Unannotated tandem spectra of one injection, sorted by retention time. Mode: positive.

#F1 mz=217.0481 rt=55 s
158.0109 (999), 158.0074 (869), 158.0145 (869), 158.0180 (666), 217.0452 (399), 98.9737 (268), 217.0514 (268), 157.0285 (202), 158.0021 (202), 175.9816 (202), 111.1167 (131)

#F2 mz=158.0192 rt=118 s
98.9751 (999), 98.9779 (817), 158.0196 (319), 116.9521 (72), 97.9922 (49), 54.9880 (47), 139.9978 (47)

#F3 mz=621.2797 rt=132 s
621.2889 (999), 621.2712 (525), 621.2818 (422), 520.3481 (155), 559.2944 (155), 59.0611 (51)

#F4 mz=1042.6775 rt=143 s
1042.6647 (999), 1042.6920 (771), 1042.6738 (732), 542.3247 (88)

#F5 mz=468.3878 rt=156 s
468.3925 (999), 468.3864 (887), 451.3652 (256), 451.3592 (220), 451.3502 (184), 451.3712 (184), 451.3772 (112), 451.3382 (72)

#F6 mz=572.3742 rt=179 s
572.3708 (999), 572.3776 (617), 530.3900 (123), 97.0826 (40)

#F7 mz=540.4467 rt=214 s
540.4464 (999), 505.4244 (223), 523.4173 (223), 327.1958 (109), 102.0560 (54)

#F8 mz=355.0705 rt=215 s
355.0678 (999), 59.0608 (500)

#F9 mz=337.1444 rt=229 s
59.0651 (999), 59.0607 (713), 337.1448 (140)

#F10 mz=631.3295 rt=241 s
631.3203 (999), 631.3274 (668), 631.3380 (445), 546.3422 (168), 546.3719 (168), 546.3785 (109), 301.1320 (54), 547.4326 (54), 569.3434 (54), 570.0886 (54)

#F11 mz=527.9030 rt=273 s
527.9027 (999), 527.8962 (580), 519.3835 (321), 519.3931 (192), 519.3738 (98), 384.2337 (63), 518.8877 (63), 133.0825 (32)

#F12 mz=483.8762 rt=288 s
483.8725 (999), 483.8787 (999), 475.3695 (544), 475.3541 (455), 476.0691 (89), 478.7919 (89)

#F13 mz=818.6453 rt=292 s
818.6422 (999), 818.6543 (557), 90.9269 (38), 583.6335 (38), 730.2803 (38), 730.8455 (38), 730.9868 (38), 732.2250 (38), 735.9037 (38), 760.5875 (38), 774.8411 (38)

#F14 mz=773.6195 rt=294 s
773.6108 (999), 773.6305 (543), 756.5913 (55), 265.1457 (27)

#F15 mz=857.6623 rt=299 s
857.6664 (999), 857.6541 (993), 816.6223 (127), 854.9211 (127), 664.7982 (64), 795.8815 (64), 796.0689 (64), 797.8757 (64), 813.7823 (64), 813.9315 (64), 814.1733 (64), 814.2418 (64)

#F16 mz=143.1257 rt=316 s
101.1101 (999), 143.1276 (858), 84.0831 (718), 101.0121 (577), 101.1058 (577), 59.0607 (436), 84.0883 (436), 84.0779 (281), 102.0899 (281), 125.0969 (281)

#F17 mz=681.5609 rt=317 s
681.4875 (999), 681.4986 (759), 681.5133 (680), 681.5465 (620), 681.5650 (518), 681.5723 (518), 681.5318 (384), 681.5539 (379), 682.0040 (379), 681.5908 (328), 681.9819 (282), 681.9929 (282), 682.0114 (190), 682.0187 (190)

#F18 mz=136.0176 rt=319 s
136.0195 (999), 136.0162 (366), 65.0357 (51), 91.0591 (51), 93.0614 (51), 109.0148 (51), 118.0626 (51), 118.0933 (51), 119.0826 (51)

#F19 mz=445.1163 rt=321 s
59.0640 (999), 445.1165 (671), 445.1224 (671), 59.0597 (508), 59.0683 (508), 341.0139 (508), 429.0950 (508), 59.0749 (328), 403.1586 (328)

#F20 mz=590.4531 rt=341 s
590.4567 (999), 88.1091 (64), 104.1187 (64), 170.1397 (64), 458.9795 (64), 484.9073 (64), 485.0038 (64), 491.4379 (64), 502.8607 (64), 502.9494 (64), 507.2393 (64), 508.4428 (64), 528.9459 (64)

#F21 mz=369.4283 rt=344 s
369.4247 (999), 369.4329 (673), 59.0597 (22)

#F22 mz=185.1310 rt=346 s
84.0833 (999), 84.0794 (644), 58.0726 (322)

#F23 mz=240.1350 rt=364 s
240.1334 (999), 240.1378 (548), 127.0864 (152), 180.9735 (152), 180.9773 (152), 84.0817 (98), 127.0784 (98), 198.0901 (98), 199.1455 (98), 223.1483 (98), 223.1018 (49), 223.1630 (49)

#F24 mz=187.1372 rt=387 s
187.1384 (999), 88.0244 (803), 128.9509 (392), 145.0957 (392), 169.9631 (392), 55.0614 (196), 171.0017 (196)

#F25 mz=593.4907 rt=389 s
593.4913 (999), 584.9276 (398), 585.4301 (194)

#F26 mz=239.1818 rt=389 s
133.0873 (999), 89.0638 (755), 177.1057 (755), 177.1151 (755), 197.0952 (755), 89.0571 (487), 127.0865 (487), 133.0791 (487), 155.0479 (487), 183.1163 (487), 197.1389 (487), 211.1446 (244), 221.2109 (244), 222.1491 (244)

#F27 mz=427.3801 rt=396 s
427.3775 (999), 185.1175 (608), 185.1137 (445), 297.2375 (277), 315.2529 (223), 185.1233 (168), 297.2473 (168), 315.2479 (168), 315.2680 (168), 59.0650 (109)

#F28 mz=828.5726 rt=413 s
828.5682 (999), 602.7761 (74)

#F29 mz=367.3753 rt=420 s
367.3760 (999), 88.1140 (348), 88.1087 (201), 88.1180 (152), 89.1155 (98), 280.1944 (98), 309.1991 (98)

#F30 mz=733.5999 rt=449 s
675.5330 (999), 675.5513 (790), 675.5256 (580), 675.5146 (540), 733.5980 (536), 733.6095 (451), 675.5696 (290), 675.5035 (165), 651.9103 (85)

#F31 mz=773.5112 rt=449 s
773.5160 (999), 773.5278 (849), 773.5082 (784), 773.4924 (615), 773.4846 (407), 773.6300 (241), 773.6064 (231), 773.6221 (215), 773.5593 (202), 773.5671 (199), 773.5789 (199), 773.5986 (179), 773.4610 (133), 773.6418 (107)

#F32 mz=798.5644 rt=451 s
798.5619 (999), 798.5699 (937), 754.5013 (113), 767.4136 (113), 86.1009 (56)

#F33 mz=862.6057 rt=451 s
862.5933 (999), 804.5546 (520), 862.6058 (474), 862.6141 (316), 804.5666 (311), 804.5265 (260)

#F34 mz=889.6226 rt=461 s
889.6124 (999), 889.6250 (748), 831.5764 (452), 831.5520 (380), 831.5683 (380), 831.5846 (380), 831.5316 (139), 827.5152 (105)

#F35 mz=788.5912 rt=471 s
788.5872 (999), 730.5316 (767), 730.5240 (718), 730.5469 (718), 730.5660 (270), 730.5049 (155)

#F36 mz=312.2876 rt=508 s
312.2857 (999), 295.2614 (196), 295.2565 (122), 245.2248 (98), 263.2467 (98), 295.2711 (98), 245.2314 (74), 263.2307 (74), 295.2662 (74), 213.1824 (48)

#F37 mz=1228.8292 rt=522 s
1228.8423 (999), 1228.8225 (778), 1228.8324 (643), 1228.8126 (605), 1228.7977 (557), 1229.3278 (397), 1228.8719 (352), 1229.3177 (330), 1228.8621 (301), 1229.3030 (230), 1229.2931 (163), 1228.7780 (147), 1229.2732 (83)

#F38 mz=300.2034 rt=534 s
283.1756 (999), 283.1684 (612), 300.2027 (537), 133.0809 (75), 177.1190 (75), 258.1411 (75), 283.2540 (75)

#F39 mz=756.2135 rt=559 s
756.6159 (999), 756.6042 (901), 756.5576 (782), 756.5770 (782), 756.5848 (733), 756.6237 (500), 756.5343 (386), 756.6392 (223), 756.5226 (168), 756.0525 (109), 756.5110 (109)

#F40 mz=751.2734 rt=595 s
717.5732 (999), 693.5587 (645), 184.0683 (322)

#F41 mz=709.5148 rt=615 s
709.5044 (999), 709.5157 (694), 664.4644 (140), 664.4426 (85), 678.3577 (58), 707.3271 (58), 318.1106 (28), 659.1613 (28), 663.4341 (28)

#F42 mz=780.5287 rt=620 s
780.5390 (999), 780.5311 (726), 780.5232 (363), 118.1179 (50)

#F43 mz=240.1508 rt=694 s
127.0871 (999), 240.1474 (803), 84.0836 (392), 85.0412 (392), 155.1207 (392), 180.1124 (392), 180.9723 (392), 223.1238 (392), 59.0633 (196)

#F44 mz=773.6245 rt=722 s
773.6221 (999), 773.6339 (758), 184.0717 (77)

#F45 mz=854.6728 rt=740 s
796.6240 (999), 854.6660 (920), 796.6120 (783), 796.5920 (646), 796.6359 (609), 796.6519 (261)

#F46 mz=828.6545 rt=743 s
828.6624 (999), 828.6461 (764), 770.6077 (566), 770.5803 (516), 770.5959 (424), 770.6195 (327), 770.6352 (235), 184.0718 (143)

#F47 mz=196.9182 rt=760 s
196.9169 (999), 155.0797 (717), 196.9209 (717), 152.9319 (436), 113.0341 (281), 79.0613 (141), 169.0981 (141), 182.1083 (141)

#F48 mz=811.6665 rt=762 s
811.6680 (999), 811.6560 (861), 753.5593 (86)

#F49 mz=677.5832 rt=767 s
677.5826 (999), 677.5753 (848), 59.0640 (114), 59.0705 (74), 487.0302 (37), 499.0392 (37), 504.9589 (37), 535.2835 (37), 550.6248 (37), 560.2413 (37), 579.4315 (37), 582.7829 (37), 588.9111 (37), 675.4549 (37)

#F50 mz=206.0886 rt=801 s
150.0243 (999), 150.0295 (885), 149.0205 (554), 149.0257 (500), 206.0878 (331), 146.9134 (168), 146.9186 (168), 57.0755 (109)

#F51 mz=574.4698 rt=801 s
574.4741 (999), 574.4673 (928), 59.0673 (264), 59.0618 (200), 279.1550 (129), 227.2042 (64), 231.2793 (64), 272.8783 (64), 492.9512 (64)

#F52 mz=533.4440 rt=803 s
516.4025 (999), 516.4089 (840), 516.4153 (789), 516.4249 (686), 533.4387 (630), 533.4485 (630), 516.4346 (312), 329.2171 (210), 330.2202 (159), 516.3350 (108), 330.2126 (102)

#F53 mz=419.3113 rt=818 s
419.3091 (999), 419.3149 (950), 149.0191 (152), 275.1569 (152), 127.1537 (98), 361.2311 (98), 57.0713 (49)

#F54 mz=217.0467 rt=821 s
158.0107 (999), 158.0143 (654), 217.0470 (421), 98.9751 (192), 98.9807 (154), 98.9709 (116), 111.1211 (116), 199.1658 (116), 129.1240 (75)

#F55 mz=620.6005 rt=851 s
620.5994 (999), 602.5739 (603), 602.5912 (603), 602.5808 (531), 620.6065 (392), 602.5635 (319), 538.4097 (69), 618.6440 (69)

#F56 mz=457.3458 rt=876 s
427.3282 (999), 427.3340 (643), 427.8336 (514), 457.3454 (514), 427.8248 (419), 427.8190 (353), 427.3427 (321), 427.3106 (224), 427.8511 (129)

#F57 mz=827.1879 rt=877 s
827.1852 (999), 827.1974 (761), 815.7091 (710), 815.6930 (592), 816.6860 (515), 816.6981 (515), 816.7142 (515), 816.7223 (476)

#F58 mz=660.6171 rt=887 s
660.6222 (999), 660.6077 (995), 59.0673 (39)

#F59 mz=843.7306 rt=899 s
843.7317 (999), 843.7235 (891), 184.0751 (108)

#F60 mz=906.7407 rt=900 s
906.7285 (999), 906.7455 (900), 906.7369 (809), 906.7157 (781), 906.7625 (765), 906.7795 (678), 906.7923 (500), 906.7029 (412), 906.8051 (392), 906.6902 (325), 906.8306 (321), 906.6774 (242), 906.6689 (202), 906.8220 (135)

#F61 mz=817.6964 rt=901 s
817.7081 (999), 817.6960 (910), 800.6393 (162)

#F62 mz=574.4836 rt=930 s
574.4904 (999), 574.4803 (902), 279.1503 (328), 279.1668 (107), 58.8906 (54)

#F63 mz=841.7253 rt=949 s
841.7109 (999), 841.6985 (728), 841.7273 (612), 841.7396 (533), 841.7560 (479), 841.7682 (341), 841.7806 (296), 841.6781 (254), 841.6002 (212), 841.8010 (171), 841.8134 (129), 842.1414 (129), 841.4691 (83), 841.9896 (83)

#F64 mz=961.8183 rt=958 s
961.8465 (999), 961.8333 (984), 961.8246 (955), 961.8027 (798), 961.8552 (777), 961.8684 (572), 961.7852 (569), 961.8859 (477), 961.9078 (394), 961.8947 (258), 961.9166 (234), 961.7632 (216), 961.7369 (181), 961.7457 (151)

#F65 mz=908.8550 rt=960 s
908.8599 (999), 908.8472 (724), 848.8383 (86)

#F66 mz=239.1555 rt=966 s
179.0251 (999), 239.1538 (789), 239.1581 (498), 137.9989 (294), 138.0039 (236), 179.0194 (236), 89.0599 (176), 162.0014 (176), 180.9908 (176)

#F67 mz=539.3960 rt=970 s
539.1752 (999), 539.1588 (950), 539.3392 (852), 539.3819 (754), 539.3917 (754), 539.4081 (754), 539.3753 (696), 539.1489 (646), 539.1653 (598), 539.3524 (450), 539.3589 (401), 539.2736 (304), 539.3228 (304), 539.1391 (255)

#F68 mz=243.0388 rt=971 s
183.0226 (999), 183.0188 (910), 141.9942 (577), 183.9758 (496), 165.9927 (414), 113.0581 (333), 184.9871 (333), 124.9691 (252), 187.1456 (252)

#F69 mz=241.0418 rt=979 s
181.0229 (999), 241.0430 (854), 181.0267 (554), 181.0172 (481), 182.9901 (333), 139.9926 (257), 139.9976 (257), 182.9939 (257), 163.9999 (185), 181.0306 (185), 181.9766 (185), 163.9945 (148), 180.9773 (148)

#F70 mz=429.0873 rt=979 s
59.0628 (999), 341.0189 (999)

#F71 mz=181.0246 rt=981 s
181.0266 (999), 181.0209 (828), 139.9957 (747), 139.9924 (577), 122.9693 (495), 122.9725 (495), 140.0008 (495), 122.9834 (333), 163.9943 (333), 150.9843 (252)

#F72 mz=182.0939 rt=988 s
139.9674 (999), 163.9671 (910), 139.9707 (634), 139.9641 (455), 121.9625 (366), 182.0946 (366), 121.9516 (276), 123.9789 (276), 139.9758 (276), 140.9939 (276), 122.9428 (178)

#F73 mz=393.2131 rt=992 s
393.2142 (999), 149.0203 (97), 150.0206 (97), 151.0312 (97)

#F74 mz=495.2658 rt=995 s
437.2632 (999), 437.2573 (765), 413.2601 (523), 413.2659 (430), 413.2716 (430), 437.2809 (290), 495.2593 (290), 495.2719 (290), 437.2454 (243), 413.2486 (187)

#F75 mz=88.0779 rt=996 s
88.1140 (999), 88.1127 (965), 88.1114 (468), 88.1153 (429), 88.1100 (133)

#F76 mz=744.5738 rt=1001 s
744.5829 (999), 744.5906 (731), 744.5752 (544), 744.5636 (455), 744.4518 (410), 744.5559 (366), 744.6215 (366), 744.6060 (277), 744.3323 (134), 744.4286 (134), 744.5250 (134), 744.5405 (134), 744.6985 (134), 744.9029 (134)

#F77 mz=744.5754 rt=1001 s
744.5679 (999), 744.5834 (858), 744.5757 (718), 727.5526 (141)

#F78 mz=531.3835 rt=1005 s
531.3840 (999), 531.3904 (890), 59.0628 (109), 59.0682 (109)

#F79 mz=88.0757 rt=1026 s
88.1142 (999), 88.1128 (893), 88.1155 (479), 88.1115 (385), 88.1168 (132), 88.1102 (130)

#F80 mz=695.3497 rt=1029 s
695.3414 (999), 695.3527 (696), 693.1897 (74), 59.0628 (37)

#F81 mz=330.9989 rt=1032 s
330.9987 (999), 252.9934 (597), 176.9872 (402), 176.9835 (259), 253.0001 (259), 271.2610 (259), 98.9876 (195), 174.9910 (195), 248.9644 (195), 252.9866 (195), 254.9974 (195), 314.1605 (195)

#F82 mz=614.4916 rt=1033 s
614.4946 (999), 614.4771 (651), 614.4875 (623), 614.5051 (532), 614.4700 (376), 614.1864 (247), 614.5226 (247), 614.4420 (183), 614.1689 (156), 614.4595 (156), 614.2214 (128), 614.3405 (128), 614.4140 (128), 614.5576 (128)

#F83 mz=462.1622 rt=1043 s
445.1242 (999), 445.1183 (952), 462.1620 (772), 445.1302 (758), 445.1361 (518), 445.1033 (476), 429.0909 (425), 429.0821 (328), 178.0260 (143)

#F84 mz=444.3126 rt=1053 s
427.3790 (999), 427.3674 (453), 59.0638 (320), 444.3123 (320), 301.1364 (266), 185.1160 (226), 203.1272 (226)

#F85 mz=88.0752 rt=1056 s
88.1128 (999), 88.1141 (863), 88.1115 (491), 88.1155 (382), 88.1102 (147), 88.0757 (7)

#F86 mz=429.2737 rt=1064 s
429.2741 (999), 341.0222 (196)

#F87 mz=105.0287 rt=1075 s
105.0320 (999), 105.0262 (995), 105.0291 (866), 77.0431 (83), 62.9830 (42), 64.0211 (42), 77.0046 (42)

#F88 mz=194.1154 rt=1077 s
194.1175 (999), 194.1116 (580), 135.0440 (128), 135.0555 (62), 107.0455 (31), 107.1040 (31), 110.0721 (31), 118.0932 (31), 132.9685 (31), 134.9702 (31), 136.0771 (31), 151.0854 (31), 152.0561 (31), 152.0874 (31)

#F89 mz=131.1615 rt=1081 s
131.1628 (999), 131.1596 (761), 58.0747 (47), 58.0800 (47), 60.0497 (47), 75.0958 (47), 75.1007 (47), 75.1081 (47), 89.1172 (47)

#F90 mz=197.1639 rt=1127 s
155.0833 (999), 113.0372 (803), 155.0798 (803), 152.9232 (392), 182.1064 (392)

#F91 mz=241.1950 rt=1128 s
241.1970 (999), 180.9796 (229), 128.0890 (164)

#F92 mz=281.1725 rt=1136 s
151.0264 (999), 149.0224 (729), 150.0262 (540), 207.0913 (540), 198.1243 (378)

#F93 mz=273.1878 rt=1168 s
273.1893 (999), 59.0619 (484), 231.1315 (322)

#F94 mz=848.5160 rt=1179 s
848.5182 (999), 848.5059 (586), 848.5264 (586), 786.7607 (172), 786.8716 (121), 817.8588 (121), 807.3749 (52), 817.3337 (52), 817.4508 (52), 817.7053 (52), 826.3336 (52), 826.6911 (52), 830.6892 (52), 831.5079 (52)

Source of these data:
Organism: Homo sapiens
Preparation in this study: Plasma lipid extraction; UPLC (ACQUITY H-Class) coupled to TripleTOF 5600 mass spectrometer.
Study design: Plasma lipidomics of women with cervical intraepithelial neoplasia grades 1 and 2/3, cervical cancer, and healthy controls. The study asks how plasma lipids change along progression from normal to precancer to cancer.
Sample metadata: material: plasma
Data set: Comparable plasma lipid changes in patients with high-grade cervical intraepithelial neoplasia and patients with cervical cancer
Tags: Cervical cancer, Lipid metabolism
